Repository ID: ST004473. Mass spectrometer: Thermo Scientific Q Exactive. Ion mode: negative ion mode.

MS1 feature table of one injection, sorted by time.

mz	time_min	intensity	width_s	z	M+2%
121.014	15.12	6.7e4	3	-	-
94.951	15.14	1.1e5	23	-	-
100.986	15.14	1.1e5	136	-	-
134.973	15.14	6.5e4	106	-	-
154.941	15.15	3.9e4	24	-	-
156.999	15.16	9.7e4	9	-	-
120.020	15.16	7.3e4	203	-	-
121.014	15.16	6.6e4	8	-	-
254.961	15.20	5.7e4	110	-	-
156.999	15.21	9.7e4	4	-	-
159.010	15.24	3.4e4	102	-	-
141.071	15.25	8.7e4	7	-	-
155.063	15.25	3.8e4	129	-	-
156.999	15.29	1.0e5	4	-	-
201.020	15.41	3.5e4	120	-	-
156.999	15.44	1.0e5	8	-	-
156.999	15.47	8.7e4	3	-	-
101.981	15.47	8.4e4	45	-	-
95.010	15.48	9.9e4	9	-	-
156.999	15.54	9.6e4	5	-	-
207.945	15.54	3.5e4	39	-	-
162.960	15.56	1.9e5	115	-	-
294.904	15.56	3.6e4	104	-	-
181.010	15.57	3.2e5	161	-	-
204.971	15.58	2.2e5	117	-	-
114.936	15.58	7.6e4	234	-	-
286.974	15.58	5.4e4	111	-	-
143.991	15.59	1.5e5	47	-	-
130.135	15.59	4.6e4	16	-	-
121.014	15.60	5.8e4	8	-	-
95.010	15.62	9.4e4	13	-	-
156.999	15.62	9.1e4	6	-	-
246.981	15.63	1.2e5	115	-	-
310.935	15.63	3.5e4	107	-	-
188.939	15.64	1.0e5	112	-	-
270.943	15.64	8.9e4	109	-	-
228.932	15.66	1.2e5	109	-	-
123.989	15.67	4.4e4	50	-	-
145.971	15.69	5.3e4	44	-	-
248.072	15.71	4.2e5	3	-	-
245.098	15.71	2.1e5	3	-	-
121.014	15.73	4.4e4	3	-	-
95.010	15.74	8.2e4	11	-	-
221.067	15.77	1.8e5	3	-	-
223.020	15.78	1.4e5	164	-	-
140.963	15.78	8.7e4	11	-	-
116.035	15.79	5.8e4	94	-	-
121.014	15.79	4.8e4	3	-	-
94.951	15.80	7.9e4	11	-	-
141.070	15.84	8.9e4	3	-	-
95.010	15.84	8.2e4	3	-	-
130.135	15.84	5.2e4	45	-	-
121.014	15.85	4.5e4	5	-	-
140.964	15.88	8.7e4	7	-	-
130.040	15.88	5.2e4	27	-	-
116.935	15.88	3.6e4	180	-	-
313.931	15.89	1.4e5	55	-	-
282.958	15.90	8.9e4	24	-	-
237.950	15.91	7.9e4	15	-	-
247.990	15.91	4.7e4	16	-	-
260.976	15.95	1.0e5	39	-	-
278.932	15.95	5.0e4	22	-	-
256.950	15.96	3.9e4	51	-	-
98.972	15.97	9.4e4	36	-	-
121.014	15.98	5.0e4	4	-	-
200.955	15.99	4.9e4	27	-	-
96.976	16.00	1.1e5	140	-	-
181.947	16.00	7.6e4	54	-	-
121.031	16.00	4.9e4	28	-	-
147.030	16.00	4.4e4	30	-	-
161.914	16.02	8.0e4	19	-	-
222.135	16.03	3.8e5	20	1	-
130.041	16.03	4.4e4	11	-	-
140.964	16.04	6.6e4	7	-	-
95.010	16.05	8.0e4	7	-	-
260.893	16.05	4.0e4	28	-	-
88.988	16.06	7.4e4	58	-	-
141.071	16.06	7.0e4	12	-	-
130.135	16.06	5.1e4	12	-	-
155.063	16.06	3.5e4	18	-	-
177.040	16.06	3.5e4	44	-	-
78.936	16.07	5.2e4	6	-	-
121.014	16.07	4.4e4	9	-	-
111.009	16.09	6.5e4	51	-	-
97.000	16.11	2.0e5	5	-	-
238.911	16.11	4.3e4	46	-	-
192.023	16.11	3.7e4	50	-	-
298.932	16.12	7.4e4	49	-	-
116.035	16.13	6.6e4	15	-	-
78.981	16.14	6.8e4	6	-	-
97.000	16.15	2.1e5	11	-	-
196.902	16.16	4.4e4	16	-	-
116.032	16.17	3.4e4	71	-	-
276.895	16.19	9.8e4	44	-	-
122.025	16.19	3.4e4	5	-	-
198.918	16.20	1.1e5	43	-	-
336.888	16.20	1.0e5	41	-	-
228.119	16.20	3.4e4	230	-	-
80.963	16.24	5.0e4	60	-	-
122.025	16.25	4.0e4	7	-	-
